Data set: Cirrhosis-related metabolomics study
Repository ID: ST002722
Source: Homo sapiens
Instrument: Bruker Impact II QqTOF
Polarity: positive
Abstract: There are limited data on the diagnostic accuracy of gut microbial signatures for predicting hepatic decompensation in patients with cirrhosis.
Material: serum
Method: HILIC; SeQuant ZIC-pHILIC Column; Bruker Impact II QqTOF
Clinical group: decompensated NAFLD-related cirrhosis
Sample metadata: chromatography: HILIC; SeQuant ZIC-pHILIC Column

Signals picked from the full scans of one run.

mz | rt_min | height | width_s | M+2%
654.073 | 10.33 | 1.8e3 | 18 | -
340.047 | 10.33 | 1.7e3 | 21 | -
489.223 | 10.33 | 1.7e3 | 12 | -
543.242 | 10.33 | 1.7e3 | 21 | -
768.066 | 10.33 | 1.6e3 | 15 | -
338.050 | 10.33 | 1.6e3 | 18 | -
193.070 | 10.33 | 1.5e3 | 15 | -
551.062 | 10.33 | 1.5e3 | 18 | -
550.065 | 10.33 | 1.4e3 | 21 | -
873.077 | 10.33 | 1.3e3 | 18 | 89
495.062 | 10.33 | 1.3e3 | 18 | -
908.745 | 10.33 | 1.3e3 | 18 | -
445.054 | 10.33 | 1.2e3 | 15 | -
666.055 | 10.33 | 1.2e3 | 18 | -
818.076 | 10.33 | 1.2e3 | 18 | -
909.409 | 10.33 | 1.2e3 | 15 | -
872.079 | 10.33 | 1.2e3 | 12 | -
765.073 | 10.33 | 1.1e3 | 12 | -
601.070 | 10.33 | 1.1e3 | 21 | -
659.060 | 10.33 | 1.1e3 | 15 | -
908.074 | 10.33 | 1.0e3 | 18 | -
789.575 | 10.33 | 9.8e2 | 15 | -
794.068 | 10.33 | 8.7e2 | 18 | -
911.402 | 10.33 | 8.3e2 | 12 | -
608.560 | 10.33 | 8.3e2 | 18 | -
792.071 | 10.33 | 7.7e2 | 12 | -
472.558 | 10.33 | 7.3e2 | 12 | -
229.119 | 10.33 | 7.2e2 | 9 | -
471.558 | 10.33 | 6.5e2 | 12 | -
817.077 | 10.33 | 6.4e2 | 12 | -
164.063 | 10.33 | 6.3e2 | 18 | -
342.045 | 10.33 | 4.8e2 | 12 | -
553.060 | 10.37 | 2.1e3 | 18 | -
444.057 | 10.37 | 1.9e3 | 18 | -
819.071 | 10.37 | 1.8e3 | 18 | -
737.573 | 10.37 | 1.5e3 | 18 | -
311.200 | 10.37 | 1.4e3 | 15 | -
721.054 | 10.37 | 1.4e3 | 21 | -
93.066 | 10.37 | 1.4e3 | 12 | -
742.561 | 10.37 | 1.2e3 | 18 | -
